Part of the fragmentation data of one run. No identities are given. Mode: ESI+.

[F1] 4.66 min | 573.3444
89.055 (3)
133.084 (4)
177.109 (4)
291.231 (1)
570.336 (3)
570.677 (2)
570.862 (3)
571.005 (2)
571.341 (4)
573.344 (100)

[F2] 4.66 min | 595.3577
89.056 (2)
133.083 (3)
177.112 (2)
199.123 (2)
210.116 (1)
584.361 (2)
592.352 (3)
592.872 (5)
593.385 (3)
595.357 (100)

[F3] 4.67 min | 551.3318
133.081 (3)
166.087 (2)
177.110 (3)
199.123 (2)
247.210 (2)
540.830 (1)
548.329 (2)
548.831 (1)
549.346 (2)
551.331 (100)

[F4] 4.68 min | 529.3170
89.054 (2)
133.083 (3)
165.092 (2)
177.113 (3)
455.252 (2)
526.307 (3)
526.651 (2)
526.818 (3)
526.974 (3)
529.318 (100)

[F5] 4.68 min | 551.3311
89.055 (2)
121.062 (2)
133.083 (3)
144.075 (2)
177.111 (3)
188.101 (1)
548.328 (3)
548.825 (2)
549.350 (3)
551.331 (100)

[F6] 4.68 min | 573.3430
89.056 (4)
124.077 (2)
177.112 (2)
188.106 (2)
499.283 (2)
570.667 (2)
570.870 (2)
571.003 (4)
571.336 (4)
573.343 (100)

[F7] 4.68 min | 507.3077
80.049 (2)
89.054 (2)
133.083 (3)
165.088 (2)
177.112 (4)
221.134 (2)
247.206 (3)
504.294 (4)
505.301 (2)
507.303 (100)

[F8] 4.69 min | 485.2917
89.057 (3)
133.084 (3)
155.098 (4)
165.089 (2)
291.232 (4)
419.180 (2)
482.289 (3)
483.277 (3)
483.323 (2)
485.291 (100)

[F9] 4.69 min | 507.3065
89.056 (6)
133.085 (5)
433.239 (3)
496.304 (3)
504.305 (5)
504.783 (4)
504.817 (3)
505.313 (3)
505.380 (3)
507.304 (100)

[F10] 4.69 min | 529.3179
89.059 (3)
133.084 (5)
146.093 (3)
188.100 (4)
526.297 (3)
526.641 (6)
526.842 (3)
526.980 (19)
527.312 (7)
529.317 (100)

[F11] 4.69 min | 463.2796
417.139 (3)
435.156 (4)
437.156 (4)
440.163 (4)
443.311 (3)
458.162 (4)
460.321 (3)
460.772 (7)
461.280 (6)
463.279 (100)

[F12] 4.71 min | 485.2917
133.085 (6)
159.115 (3)
177.108 (7)
283.173 (4)
341.308 (3)
482.313 (4)
482.775 (4)
483.289 (3)
483.518 (4)
485.292 (100)

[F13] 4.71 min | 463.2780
155.095 (5)
177.112 (6)
199.121 (6)
435.150 (8)
444.124 (5)
453.661 (4)
458.167 (7)
460.774 (10)
461.295 (9)
463.279 (100)

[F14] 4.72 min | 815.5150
171.061 (3)
249.128 (2)
375.120 (2)
375.175 (2)
625.622 (2)
647.785 (2)
700.819 (2)
811.425 (2)
811.550 (2)
815.512 (100)

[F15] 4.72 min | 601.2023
155.102 (16)
185.084 (7)
233.070 (9)
261.224 (8)
283.119 (6)
303.080 (7)
483.536 (7)
591.406 (8)
599.315 (7)
601.202 (100)

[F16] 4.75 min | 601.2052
133.081 (3)
144.078 (3)
233.076 (3)
237.141 (3)
244.136 (3)
381.046 (2)
381.098 (10)
417.216 (3)
598.384 (3)
601.200 (100)

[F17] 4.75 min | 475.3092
99.116 (6)
199.137 (5)
205.153 (5)
232.128 (4)
428.317 (4)
433.234 (7)
435.095 (6)
472.828 (7)
473.343 (63)
475.307 (100)

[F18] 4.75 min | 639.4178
85.099 (2)
144.080 (2)
301.087 (2)
367.310 (2)
443.376 (2)
553.302 (2)
615.319 (2)
636.400 (2)
637.885 (2)
639.409 (100)

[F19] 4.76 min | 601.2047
133.074 (2)
221.140 (2)
233.077 (4)
343.753 (1)
381.092 (3)
382.100 (3)
479.159 (2)
582.970 (2)
598.399 (2)
601.203 (100)

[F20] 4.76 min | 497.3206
133.080 (3)
163.074 (3)
188.095 (3)
221.143 (4)
250.217 (3)
459.142 (3)
486.332 (3)
494.807 (5)
495.349 (6)
497.317 (100)

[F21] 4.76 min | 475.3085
133.084 (5)
177.111 (6)
221.142 (3)
268.053 (3)
385.160 (3)
431.734 (3)
464.819 (3)
472.301 (7)
473.345 (51)
475.307 (100)

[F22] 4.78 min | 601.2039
144.077 (1)
233.077 (4)
283.265 (2)
381.094 (3)
382.097 (1)
479.178 (1)
480.160 (2)
481.174 (1)
599.383 (1)
601.203 (100)

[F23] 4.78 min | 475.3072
80.050 (4)
89.055 (2)
177.113 (3)
216.165 (2)
337.119 (2)
446.145 (2)
472.296 (3)
472.811 (3)
473.343 (19)
475.307 (100)

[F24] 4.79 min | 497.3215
89.056 (6)
133.084 (6)
209.080 (2)
221.133 (2)
395.232 (2)
483.292 (2)
494.320 (5)
494.847 (2)
495.335 (2)
497.320 (100)

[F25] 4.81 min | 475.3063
89.056 (3)
133.086 (6)
155.096 (2)
177.111 (3)
199.126 (2)
472.283 (2)
472.803 (3)
473.305 (2)
473.346 (9)
475.307 (100)

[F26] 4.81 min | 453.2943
89.057 (2)
133.083 (4)
155.052 (1)
177.114 (2)
287.185 (1)
353.220 (1)
417.249 (1)
443.278 (1)
450.787 (4)
453.292 (100)

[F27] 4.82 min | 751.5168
133.085 (1)
337.105 (1)
394.215 (1)
453.239 (1)
549.833 (1)
586.288 (1)
749.495 (3)
751.516 (100)

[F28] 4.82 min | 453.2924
85.096 (1)
89.055 (1)
102.063 (3)
124.079 (1)
133.084 (3)
177.111 (1)
354.989 (1)
389.158 (1)
450.285 (3)
453.293 (100)

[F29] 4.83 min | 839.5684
120.081 (1)
348.156 (1)
436.835 (1)
473.287 (1)
681.449 (1)
835.620 (2)
836.574 (1)
837.520 (1)
837.546 (2)
839.568 (100)

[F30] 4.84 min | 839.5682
133.081 (1)
366.092 (1)
519.841 (1)
656.938 (1)
775.322 (1)
827.001 (1)
835.619 (1)
836.618 (1)
837.550 (3)
839.569 (100)

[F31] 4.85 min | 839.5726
500.011 (1)
655.245 (1)
835.626 (1)
836.603 (1)
837.539 (2)
839.570 (100)

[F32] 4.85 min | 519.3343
89.055 (2)
133.083 (2)
177.113 (3)
210.115 (2)
417.230 (2)
474.203 (2)
516.311 (3)
516.854 (2)
517.375 (4)
519.333 (100)

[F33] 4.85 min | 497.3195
89.056 (2)
102.060 (2)
133.084 (3)
155.107 (2)
177.112 (3)
199.124 (2)
232.132 (2)
486.329 (3)
494.813 (3)
497.320 (100)

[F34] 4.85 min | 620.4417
246.919 (3)
287.942 (3)
393.970 (7)
455.989 (4)
475.993 (5)
477.991 (5)
540.007 (22)
558.017 (7)
617.427 (8)
620.442 (100)

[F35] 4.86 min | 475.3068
89.055 (1)
133.085 (4)
177.112 (3)
221.139 (1)
373.215 (2)
464.311 (1)
472.296 (2)
472.796 (3)
473.348 (1)
475.307 (100)

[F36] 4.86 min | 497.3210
89.055 (2)
133.085 (1)
177.112 (2)
188.101 (1)
221.139 (2)
395.233 (1)
494.311 (1)
494.811 (2)
495.344 (2)
497.320 (100)

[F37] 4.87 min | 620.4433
331.955 (2)
351.958 (2)
393.971 (3)
413.978 (3)
455.990 (4)
477.987 (8)
540.008 (17)
541.009 (3)
558.015 (7)
620.441 (100)

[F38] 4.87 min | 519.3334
89.054 (5)
113.130 (2)
133.084 (6)
177.111 (2)
508.341 (3)
508.845 (3)
516.824 (3)
517.328 (2)
517.367 (4)
519.333 (100)

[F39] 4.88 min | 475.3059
89.055 (3)
133.084 (2)
177.111 (2)
188.105 (1)
199.120 (1)
384.240 (1)
472.176 (2)
472.305 (1)
472.804 (2)
475.306 (100)

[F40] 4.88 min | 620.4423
321.239 (3)
331.954 (2)
393.972 (3)
413.970 (2)
457.990 (2)
475.995 (2)
477.992 (5)
540.002 (11)
558.020 (6)
620.443 (100)

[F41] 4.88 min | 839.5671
835.597 (1)
837.624 (1)
839.569 (100)

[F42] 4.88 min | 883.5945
133.083 (1)
519.340 (1)
519.852 (1)
745.984 (1)
752.518 (1)
850.065 (1)
879.538 (1)
879.640 (1)
881.661 (1)
883.597 (100)

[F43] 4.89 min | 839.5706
835.616 (1)
836.621 (1)
839.570 (100)

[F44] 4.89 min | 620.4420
267.941 (2)
331.957 (2)
393.979 (2)
413.974 (2)
415.971 (2)
475.998 (4)
477.989 (2)
540.006 (12)
558.015 (3)
620.442 (100)

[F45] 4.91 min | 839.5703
835.606 (1)
836.623 (1)
837.513 (1)
839.569 (100)

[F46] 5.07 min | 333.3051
89.056 (83)
107.067 (32)
113.126 (26)
133.083 (18)
149.053 (23)
151.094 (100)
151.116 (15)
172.054 (16)
240.270 (65)
331.310 (20)

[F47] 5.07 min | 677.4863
337.109 (8)
365.139 (19)
366.143 (4)
487.121 (3)
541.290 (2)
609.185 (2)
619.437 (6)
657.494 (2)
675.442 (3)
677.479 (100)

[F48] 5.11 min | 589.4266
166.053 (2)
215.052 (2)
284.181 (2)
432.268 (2)
492.191 (2)
516.411 (3)
531.394 (2)
587.355 (2)
587.419 (5)
589.429 (100)

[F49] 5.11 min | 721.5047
165.097 (2)
286.881 (2)
335.261 (2)
337.103 (2)
410.057 (2)
465.202 (2)
489.327 (2)
496.087 (2)
546.075 (3)
721.506 (100)

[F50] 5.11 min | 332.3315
86.101 (6)
91.051 (4)
151.096 (21)
151.115 (6)
152.096 (4)
240.269 (25)
241.266 (7)
276.860 (4)
298.308 (4)
332.335 (100)

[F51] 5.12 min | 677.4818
149.051 (2)
279.182 (2)
310.883 (1)
337.105 (4)
361.220 (2)
365.133 (12)
397.242 (1)
512.289 (2)
675.438 (2)
677.481 (100)

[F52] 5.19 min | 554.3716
135.001 (8)
175.128 (7)
232.992 (8)
251.202 (9)
301.063 (8)
388.079 (7)
480.241 (9)
551.355 (9)
551.629 (23)
554.370 (100)

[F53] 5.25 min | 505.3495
139.068 (4)
143.101 (4)
219.217 (5)
373.190 (5)
445.868 (5)
466.234 (7)
502.378 (33)
503.279 (4)
503.373 (7)
505.352 (100)

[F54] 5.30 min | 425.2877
85.099 (2)
116.080 (2)
183.114 (2)
189.089 (2)
228.126 (3)
247.046 (2)
272.244 (3)
367.294 (2)
423.295 (2)
425.288 (100)

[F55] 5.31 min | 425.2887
107.088 (8)
119.078 (7)
127.111 (6)
140.905 (6)
231.034 (5)
309.223 (5)
309.978 (6)
366.149 (8)
401.774 (4)
425.287 (100)

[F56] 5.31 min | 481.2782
177.106 (11)
194.092 (9)
207.101 (9)
270.978 (11)
314.190 (9)
443.351 (42)
461.018 (12)
461.341 (13)
479.347 (10)
481.275 (100)

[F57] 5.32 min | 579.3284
180.988 (22)
235.000 (25)
237.050 (17)
262.994 (100)
264.000 (18)
319.057 (15)
449.199 (56)
505.253 (44)
523.265 (29)
579.334 (55)

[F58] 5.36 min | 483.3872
138.085 (21)
166.091 (23)
238.100 (19)
241.983 (22)
281.181 (20)
444.315 (20)
480.819 (19)
481.129 (17)
481.284 (48)
481.360 (100)

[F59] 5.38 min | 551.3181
239.128 (3)
298.344 (3)
337.108 (3)
346.219 (3)
463.272 (3)
548.061 (4)
549.314 (4)
549.345 (4)
549.378 (3)
551.318 (100)

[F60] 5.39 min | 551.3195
81.014 (3)
136.992 (3)
247.118 (3)
298.369 (3)
306.148 (4)
451.266 (4)
549.301 (3)
549.340 (4)
549.369 (3)
551.319 (100)

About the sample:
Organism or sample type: Homo sapiens
Instrument: maXis
Clinical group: healthy
Material: feces
Project: DrugMetabolism
